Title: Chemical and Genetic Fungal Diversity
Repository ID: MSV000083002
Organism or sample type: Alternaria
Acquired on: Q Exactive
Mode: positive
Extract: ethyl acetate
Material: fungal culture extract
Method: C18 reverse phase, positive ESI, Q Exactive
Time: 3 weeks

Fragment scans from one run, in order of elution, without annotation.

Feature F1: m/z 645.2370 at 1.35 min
116.9663; 2 | 121.1006; 3 | 147.0807; 3 | 219.0481; 3 | 220.9912; 2 | 239.0016; 3 | 245.0281; 6 | 263.0383; 37 | 280.0518; 2 | 281.0491; 44 | 331.0649; 7 | 343.0633; 3 | 349.0750; 3 | 381.1172; 2 | 385.0746; 6 | 399.1259; 2 | 409.1094; 18 | 426.1235; 3 | 427.1218; 48 | 428.1240; 6 | 444.1333; 7 | 445.1327; 100 | 446.1350; 11 | 462.1467; 4 | 463.1440; 45 | 464.1453; 6 | 645.2371; 34

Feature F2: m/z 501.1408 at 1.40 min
204.1917; 2 | 205.2074; 2 | 255.0307; 13 | 257.0463; 3 | 271.0228; 2 | 272.0327; 4 | 273.0412; 88 | 274.0439; 4 | 301.0353; 12 | 320.0660; 4 | 342.0777; 2 | 407.1156; 2 | 419.1127; 17 | 435.1112; 4 | 437.1230; 36 | 438.1273; 5 | 453.1214; 11 | 454.1281; 19 | 455.1341; 100 | 456.1384; 16

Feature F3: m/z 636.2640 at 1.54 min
257.0693; 12 | 272.0797; 19 | 290.0901; 7 | 418.1573; 3 | 436.1629; 100 | 437.1649; 13 | 454.1733; 37 | 455.1711; 6 | 477.1894; 4

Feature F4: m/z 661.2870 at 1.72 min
239.0357; 4 | 255.0304; 7 | 257.0464; 19 | 273.0414; 12 | 274.0447; 5 | 275.0402; 4 | 297.0775; 4 | 335.0932; 6 | 361.0740; 2 | 402.1218; 2 | 403.1190; 36 | 404.1230; 7 | 405.1344; 85 | 406.1368; 10 | 421.1293; 32 | 422.1329; 21 | 423.1445; 100 | 424.1470; 11 | 439.1348; 8 | 440.1424; 9 | 441.1503; 11

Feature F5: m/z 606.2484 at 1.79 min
270.0185; 2 | 274.0493; 18 | 351.0870; 7 | 404.1262; 3 | 421.1293; 10 | 422.1373; 100 | 423.1407; 12

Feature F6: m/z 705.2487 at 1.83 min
62.9819; 4 | 169.9245; 7 | 201.0856; 9 | 207.0985; 18 | 225.1092; 4 | 227.0642; 3 | 229.0802; 12 | 245.0754; 12 | 247.0910; 25 | 291.0254; 6 | 301.0100; 8 | 317.0045; 19 | 318.0125; 3 | 319.0203; 96 | 320.0231; 7 | 335.0139; 12 | 336.0231; 8 | 337.0309; 100 | 338.0336; 11 | 457.1231; 3 | 467.1130; 7 | 483.1043; 7 | 485.1202; 48 | 486.1227; 7 | 501.1152; 4 | 502.1232; 9 | 503.1318; 83 | 504.1360; 10 | 521.1421; 6

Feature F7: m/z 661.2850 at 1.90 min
239.0357; 3 | 255.0310; 5 | 257.0465; 14 | 273.0414; 5 | 297.0769; 4 | 335.0925; 5 | 361.0722; 2 | 403.1188; 26 | 404.1257; 5 | 405.1345; 75 | 406.1382; 9 | 421.1292; 20 | 422.1335; 7 | 423.1449; 100 | 424.1474; 12 | 439.1364; 3 | 440.1431; 3 | 441.1541; 11

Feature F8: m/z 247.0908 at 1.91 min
62.9818; 35 | 90.9763; 2 | 187.0338; 2 | 207.0983; 2 | 229.0804; 61 | 230.0837; 4 | 247.0909; 100

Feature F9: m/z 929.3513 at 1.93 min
192.9144; 17 | 207.0987; 5 | 209.9171; 5 | 227.0653; 5 | 229.0805; 19 | 245.0754; 4 | 247.0910; 68 | 248.0949; 6 | 317.0031; 3 | 319.0206; 19 | 337.0312; 15 | 341.0022; 15 | 356.9962; 15 | 358.0046; 11 | 359.0128; 100 | 360.0157; 7 | 376.0157; 9 | 376.9763; 3 | 377.0218; 5 | 461.0978; 3 | 479.1093; 3 | 481.1275; 3 | 485.1196; 10 | 503.1303; 9 | 505.0871; 3 | 507.1003; 10 | 523.0969; 8 | 524.1033; 4 | 525.1122; 37 | 526.1139; 3 | 541.1063; 4 | 542.1134; 3 | 543.1241; 29 | 544.1257; 3 | 709.2174; 3 | 727.2284; 3

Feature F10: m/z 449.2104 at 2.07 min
62.9818; 9 | 121.1009; 4 | 123.1165; 2 | 149.0959; 7 | 229.0806; 28 | 241.0743; 3 | 247.0909; 100 | 248.0943; 7 | 259.0843; 3 | 265.0548; 14 | 413.1425; 12 | 431.1531; 11

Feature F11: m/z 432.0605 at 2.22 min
212.0700; 3 | 213.0777; 18 | 214.0831; 4 | 241.0727; 5 | 283.1072; 3 | 385.0520; 100 | 386.0549; 28 | 387.0493; 16 | 413.0468; 44 | 414.0499; 15 | 415.0444; 8 | 432.0597; 16

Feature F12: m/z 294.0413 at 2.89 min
67.0543; 3 | 69.0334; 4 | 81.0699; 4 | 93.0696; 3 | 95.0490; 3 | 141.0544; 3 | 166.9784; 4 | 184.9891; 14 | 197.0593; 4 | 198.0668; 4 | 201.0906; 10 | 202.9999; 6 | 203.1061; 4 | 208.0051; 16 | 211.0756; 5 | 213.0904; 5 | 225.0532; 3 | 226.0155; 4 | 228.9797; 4 | 229.0854; 25 | 230.0887; 6 | 231.1012; 6 | 235.0583; 4 | 239.0698; 7 | 247.0952; 3 | 251.9949; 4 | 253.0153; 9 | 257.0801; 100 | 258.0836; 27 | 259.0956; 3 | 270.0055; 3 | 271.0255; 29 | 275.0906; 31 | 276.0940; 8 | 289.0362; 40 | 294.0416; 39

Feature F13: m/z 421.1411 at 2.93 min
221.0779; 2 | 222.0814; 2 | 259.0745; 2 | 273.0635; 2 | 293.0594; 2 | 335.1053; 4 | 337.0487; 18 | 338.0522; 2 | 351.1006; 5 | 361.0846; 2 | 378.1122; 3 | 379.0954; 76 | 379.1783; 2 | 380.0989; 9 | 421.1424; 100

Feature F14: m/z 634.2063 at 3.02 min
255.0533; 3 | 270.0174; 11 | 273.0630; 3 | 288.0278; 4 | 318.0533; 3 | 333.0400; 7 | 362.0439; 3 | 363.0517; 2 | 364.0577; 4 | 365.0663; 4 | 375.0877; 2 | 379.0461; 35 | 380.0504; 6 | 393.1990; 3 | 404.0898; 7 | 407.1378; 3 | 408.0491; 11 | 409.0563; 4 | 422.1008; 13 | 426.0598; 2 | 432.0848; 3 | 435.1339; 2 | 436.1167; 15 | 450.0957; 100 | 451.0992; 12

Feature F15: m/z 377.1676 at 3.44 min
81.0696; 1 | 124.0000; 1 | 139.0508; 1 | 165.1268; 1 | 185.1165; 1 | 187.1090; 1 | 195.0371; 22 | 196.0409; 1 | 205.1194; 4 | 213.0949; 1 | 238.0918; 1 | 259.0843; 1 | 260.1261; 1 | 264.1195; 1 | 288.1198; 2 | 289.1154; 1 | 289.1513; 1 | 296.1447; 2 | 306.1301; 20 | 307.1333; 2 | 311.1640; 1 | 329.1747; 1 | 335.1565; 1 | 359.1520; 1 | 377.1667; 100

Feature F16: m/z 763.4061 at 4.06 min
183.0736; 2 | 220.0938; 4 | 288.1561; 5 | 309.1410; 15 | 337.1359; 3 | 393.1982; 100 | 394.2013; 11

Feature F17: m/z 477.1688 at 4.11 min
159.0052; 4 | 163.0722; 43 | 165.0878; 4 | 173.0542; 3 | 174.0670; 4 | 175.0719; 3 | 187.0706; 3 | 195.0986; 3 | 203.0697; 4 | 203.1063; 2 | 204.0734; 3 | 209.1138; 3 | 217.0803; 49 | 219.1004; 7 | 220.1043; 5 | 221.0415; 10 | 233.1145; 3 | 247.0958; 7 | 248.0988; 8 | 249.1064; 31 | 261.1065; 3 | 277.1051; 5 | 278.1094; 5 | 279.1166; 3 | 293.1324; 21 | 339.0811; 4 | 341.1319; 6 | 385.1217; 8 | 415.1324; 100 | 416.1356; 9 | 440.2134; 7 | 441.2101; 2 | 447.1584; 45 | 448.1615; 5 | 458.2241; 37 | 459.2232; 9

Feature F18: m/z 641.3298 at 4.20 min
144.0328; 8 | 162.0433; 10 | 228.0900; 6 | 246.1005; 4 | 254.0686; 10 | 272.0797; 100 | 273.0829; 5 | 290.0901; 37 | 291.0934; 2 | 295.0954; 10 | 343.1164; 3 | 354.1575; 15 | 469.1841; 43 | 470.1874; 4 | 555.2562; 6

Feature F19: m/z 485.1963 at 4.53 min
109.0281; 12 | 133.1009; 2 | 137.0230; 6 | 139.0386; 2 | 161.0956; 6 | 163.0721; 100 | 164.0765; 4 | 165.0880; 3 | 167.0335; 6 | 177.0878; 66 | 178.0916; 3 | 207.0983; 35 | 219.1007; 4 | 239.1243; 4 | 243.0982; 3 | 255.0979; 7 | 271.0929; 4 | 275.0898; 2 | 285.1083; 3 | 287.0878; 3 | 299.0878; 12 | 301.1032; 6 | 317.0982; 6 | 329.0981; 55 | 330.1006; 5 | 331.1136; 13 | 343.1138; 4 | 347.1085; 24 | 348.1105; 2 | 361.1241; 26 | 362.1271; 3 | 379.1348; 3 | 391.1347; 53 | 392.1371; 6 | 405.1501; 8 | 409.1453; 8

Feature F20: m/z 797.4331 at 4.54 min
163.0361; 7 | 177.0876; 3 | 203.1037; 16 | 207.0984; 4 | 343.1504; 48 | 344.1535; 6 | 377.2035; 16 | 381.1842; 13 | 383.2001; 4 | 413.2105; 9 | 443.2209; 100 | 444.2239; 11 | 477.1869; 15 | 478.1894; 3

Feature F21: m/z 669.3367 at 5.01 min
261.1064; 20 | 293.1319; 7 | 325.1583; 6 | 337.1584; 100 | 338.1610; 8 | 369.1843; 33 | 370.1858; 3 | 445.2903; 6 | 507.2914; 7 | 607.3008; 37 | 608.3022; 6 | 639.3263; 3 | 669.3428; 14

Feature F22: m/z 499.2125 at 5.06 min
109.0281; 18 | 121.0281; 3 | 137.0230; 9 | 139.0385; 4 | 163.0721; 59 | 165.0880; 3 | 167.0333; 9 | 177.0878; 100 | 178.0918; 4 | 207.0983; 38 | 227.1029; 3 | 237.0875; 3 | 255.0982; 11 | 257.1141; 3 | 271.0930; 5 | 277.1061; 5 | 283.0935; 3 | 283.1502; 3 | 285.1085; 5 | 299.0877; 17 | 301.1037; 7 | 311.0880; 3 | 313.1030; 3 | 329.0981; 69 | 330.1010; 6 | 331.1136; 6 | 343.1135; 10 | 345.1291; 4 | 361.1243; 33 | 362.1265; 4 | 373.1243; 6 | 375.1397; 18 | 405.1503; 74 | 406.1530; 8 | 421.2000; 3 | 423.1607; 6

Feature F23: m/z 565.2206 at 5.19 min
163.0720; 3 | 177.0878; 36 | 207.0983; 36 | 221.1138; 3 | 225.1089; 3 | 251.1243; 2 | 253.1399; 4 | 261.1060; 3 | 283.1506; 10 | 305.1322; 6 | 307.1477; 3 | 337.1583; 12 | 367.1686; 100 | 368.1712; 8 | 399.1963; 2 | 427.1903; 3 | 429.1865; 3 | 491.2218; 7 | 503.2230; 4 | 547.3589; 16 | 565.2214; 59

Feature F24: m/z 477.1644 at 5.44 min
67.0541; 1 | 69.0698; 2 | 71.0491; 1 | 81.0697; 2 | 83.0852; 1 | 85.0646; 1 | 93.0695; 1 | 95.0853; 2 | 105.0695; 1 | 107.0853; 2 | 109.1007; 2 | 119.0849; 1 | 121.1007; 2 | 123.1162; 2 | 127.1111; 1 | 133.1006; 1 | 135.1163; 1 | 145.1001; 1 | 147.1158; 1 | 159.1160; 1 | 165.0899; 1 | 177.0878; 1 | 205.0832; 1 | 207.0989; 1 | 213.1141; 1 | 241.0829; 2 | 296.0654; 2 | 297.0690; 1 | 299.1631; 1 | 376.2250; 3 | 392.2209; 1 | 433.1996; 1 | 435.1660; 2 | 436.1678; 1 | 459.2727; 1 | 477.1668; 100

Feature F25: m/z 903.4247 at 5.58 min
299.0878; 100 | 300.0911; 8 | 463.2073; 94 | 464.2104; 14

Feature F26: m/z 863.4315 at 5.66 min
105.0697; 3 | 117.0695; 2 | 119.0853; 2 | 131.0852; 3 | 145.0644; 2 | 147.1163; 3 | 159.0800; 3 | 159.1162; 6 | 175.0747; 4 | 187.0749; 5 | 203.1063; 3 | 205.0853; 3 | 205.1216; 3 | 215.0696; 5 | 219.1008; 9 | 231.1006; 3 | 233.0795; 4 | 247.0944; 2 | 249.1110; 4 | 259.0959; 5 | 275.0894; 2 | 277.1060; 50 | 278.1091; 4 | 379.1874; 3 | 379.2263; 4 | 395.2202; 7 | 423.2150; 62 | 424.2184; 9 | 441.2254; 100 | 442.2289; 16 | 691.2872; 2 | 801.3962; 7 | 802.3997; 2 | 845.4258; 3

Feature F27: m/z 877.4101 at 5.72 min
133.1007; 2 | 161.0955; 2 | 277.1060; 7 | 299.0880; 4 | 437.1919; 100 | 438.1953; 17 | 441.2253; 12 | 442.2289; 2 | 463.2073; 4

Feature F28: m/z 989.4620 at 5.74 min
145.0646; 8 | 159.0797; 8 | 175.0747; 7 | 187.0746; 5 | 203.1061; 14 | 205.0848; 4 | 215.0696; 6 | 219.1009; 45 | 232.1082; 6 | 233.0800; 5 | 233.1154; 8 | 249.1097; 8 | 259.0956; 11 | 275.0898; 4 | 277.1060; 54 | 299.0879; 14 | 323.2014; 7 | 367.2254; 16 | 395.2189; 7 | 441.2258; 47 | 442.2264; 8 | 463.2069; 12 | 464.2102; 5 | 475.2496; 4 | 477.2235; 9 | 503.2410; 15 | 505.2176; 4 | 521.2520; 21 | 530.3519; 4 | 531.2363; 12 | 531.3630; 7 | 547.3563; 6 | 548.3601; 9 | 549.2473; 100 | 549.3729; 26 | 550.2501; 15

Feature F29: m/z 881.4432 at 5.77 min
159.0800; 2 | 187.0748; 4 | 203.1062; 2 | 205.0852; 2 | 215.0695; 6 | 233.0800; 5 | 249.1111; 5 | 259.0956; 5 | 277.1060; 56 | 278.1093; 5 | 437.1917; 7 | 438.1952; 6 | 439.1978; 5 | 440.2010; 3 | 441.2254; 100 | 442.2287; 17

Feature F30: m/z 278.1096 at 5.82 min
67.0541; 3 | 69.0698; 2 | 81.0696; 5 | 93.0695; 2 | 95.0852; 4 | 109.1008; 2 | 135.1164; 2 | 140.0338; 2 | 145.0643; 14 | 159.0798; 18 | 160.0831; 3 | 187.0748; 9 | 188.0783; 2 | 203.1060; 5 | 205.0853; 48 | 206.0886; 9 | 215.0695; 5 | 231.0663; 2 | 231.1007; 16 | 232.1042; 3 | 233.0801; 12 | 234.0833; 3 | 249.1112; 100 | 250.1145; 24 | 259.0955; 8 | 278.1094; 50
